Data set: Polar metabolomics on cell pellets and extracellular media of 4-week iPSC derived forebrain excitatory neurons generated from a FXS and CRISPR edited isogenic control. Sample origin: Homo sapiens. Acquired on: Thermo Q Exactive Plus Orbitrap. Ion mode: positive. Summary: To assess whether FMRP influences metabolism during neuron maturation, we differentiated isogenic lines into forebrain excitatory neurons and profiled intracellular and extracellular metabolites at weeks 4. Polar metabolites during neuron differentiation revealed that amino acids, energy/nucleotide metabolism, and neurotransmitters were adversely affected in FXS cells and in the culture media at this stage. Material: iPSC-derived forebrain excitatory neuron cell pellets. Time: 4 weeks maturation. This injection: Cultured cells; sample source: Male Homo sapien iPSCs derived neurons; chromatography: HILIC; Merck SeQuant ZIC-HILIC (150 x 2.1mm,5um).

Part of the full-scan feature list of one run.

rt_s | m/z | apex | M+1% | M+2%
740 | 74.097 | 1.1e7 | - | -
742 | 222.116 | 5.4e6 | 10 | -
743 | 116.071 | 2.7e6 | - | -
743 | 90.092 | 1.3e6 | - | -
743 | 74.061 | 1.2e6 | - | -
743 | 267.174 | 1.0e6 | 14 | -
746 | 322.077 | 9.3e6 | 12 | 2
746 | 246.181 | 8.7e6 | 12 | 1
746 | 344.059 | 5.2e6 | 12 | 3
746 | 367.135 | 2.5e6 | 17 | -
746 | 87.092 | 1.4e6 | - | -
746 | 304.066 | 9.7e5 | 15 | -
752 | 147.113 | 2.1e7 | 0 | -
752 | 153.133 | 1.1e6 | - | -
753 | 130.086 | 1.3e7 | 6 | -
753 | 74.097 | 1.1e7 | - | -
753 | 84.081 | 5.2e6 | 6 | -
753 | 148.116 | 1.4e6 | 7 | -
753 | 90.092 | 1.3e6 | - | -
755 | 156.077 | 4.8e6 | - | -
755 | 358.200 | 1.1e6 | 15 | -
756 | 74.061 | 1.1e6 | - | -
758 | 116.071 | 2.8e6 | - | -
758 | 130.159 | 2.0e6 | - | -
758 | 100.113 | 1.3e6 | - | -
758 | 118.087 | 9.6e5 | - | -
764 | 171.149 | 4.2e6 | - | -
764 | 123.056 | 2.8e6 | - | -
764 | 87.092 | 1.5e6 | - | -
765 | 74.097 | 1.1e7 | - | -
765 | 88.076 | 6.9e6 | - | -
765 | 130.159 | 2.1e6 | - | -
765 | 114.092 | 1.6e6 | - | -
774 | 104.107 | 1.0e6 | - | -
779 | 116.071 | 1.0e7 | 5 | -
779 | 111.092 | 2.4e6 | - | -
779 | 184.073 | 1.5e6 | - | -
779 | 70.066 | 1.1e6 | - | -
779 | 118.087 | 1.1e6 | - | -
781 | 175.119 | 6.5e7 | 7 | -
781 | 181.139 | 5.8e6 | - | -
781 | 87.092 | 1.2e6 | - | -
781 | 197.101 | 1.2e6 | 8 | -
781 | 90.092 | 1.0e6 | - | -
782 | 74.097 | 8.9e6 | - | -
782 | 100.113 | 1.1e6 | - | -
788 | 88.076 | 6.1e6 | - | -
790 | 130.159 | 1.5e6 | - | -
791 | 171.149 | 4.0e6 | - | -
793 | 74.097 | 8.8e6 | - | -
794 | 130.159 | 1.4e6 | - | -
797 | 116.071 | 2.4e6 | - | -
797 | 100.113 | 1.1e6 | - | -
800 | 74.097 | 9.5e6 | - | -
804 | 111.092 | 2.0e6 | - | -
810 | 88.076 | 6.3e6 | - | -
810 | 171.149 | 4.0e6 | - | -
813 | 88.076 | 6.1e6 | - | -
814 | 130.159 | 1.5e6 | - | -
817 | 87.092 | 1.3e6 | - | -
826 | 88.076 | 6.3e6 | - | -
826 | 116.071 | 2.5e6 | - | -
827 | 130.159 | 1.5e6 | - | -
835 | 74.097 | 9.7e6 | - | -
841 | 171.149 | 4.0e6 | - | -
845 | 88.076 | 5.9e6 | - | -
851 | 74.097 | 9.5e6 | - | -
851 | 171.149 | 4.0e6 | - | -
851 | 130.159 | 1.6e6 | - | -
861 | 130.159 | 1.6e6 | - | -
868 | 100.113 | 1.2e6 | - | -
873 | 74.097 | 1.0e7 | - | -
873 | 88.076 | 6.5e6 | - | -
873 | 171.149 | 4.2e6 | - | -
873 | 100.113 | 1.3e6 | - | -
881 | 116.071 | 2.4e6 | - | -
883 | 123.056 | 3.0e6 | - | -
887 | 164.067 | 1.0e6 | - | -
894 | 158.165 | 1.5e6 | - | -
902 | 72.081 | 2.9e6 | - | -
903 | 123.041 | 1.5e6 | - | -
906 | 74.097 | 1.0e7 | - | -
908 | 123.056 | 3.0e6 | - | -
912 | 88.076 | 6.5e6 | - | -
912 | 100.113 | 1.2e6 | - | -
913 | 74.097 | 1.0e7 | - | -
919 | 88.076 | 6.4e6 | - | -
922 | 114.092 | 1.4e6 | - | -
925 | 74.097 | 1.0e7 | - | -
929 | 171.149 | 4.1e6 | - | -
929 | 130.159 | 1.6e6 | - | -
931 | 158.165 | 5.2e6 | - | -
937 | 74.097 | 9.0e6 | - | -
937 | 116.071 | 2.9e6 | - | -
940 | 158.165 | 5.4e6 | 9 | -
940 | 130.159 | 1.7e6 | - | -
941 | 74.097 | 1.1e7 | - | -
941 | 88.076 | 6.9e6 | - | -
945 | 111.092 | 2.1e6 | - | -
945 | 130.159 | 1.6e6 | - | -
950 | 114.092 | 1.5e6 | - | -
958 | 72.081 | 3.8e6 | - | -
960 | 116.071 | 2.7e6 | - | -
967 | 114.092 | 1.4e6 | - | -
972 | 130.159 | 1.6e6 | - | -
972 | 114.092 | 1.4e6 | - | -
973 | 116.071 | 2.4e6 | - | -
976 | 123.056 | 3.2e6 | - | -
977 | 72.081 | 3.7e6 | - | -
982 | 158.165 | 1.8e6 | - | -
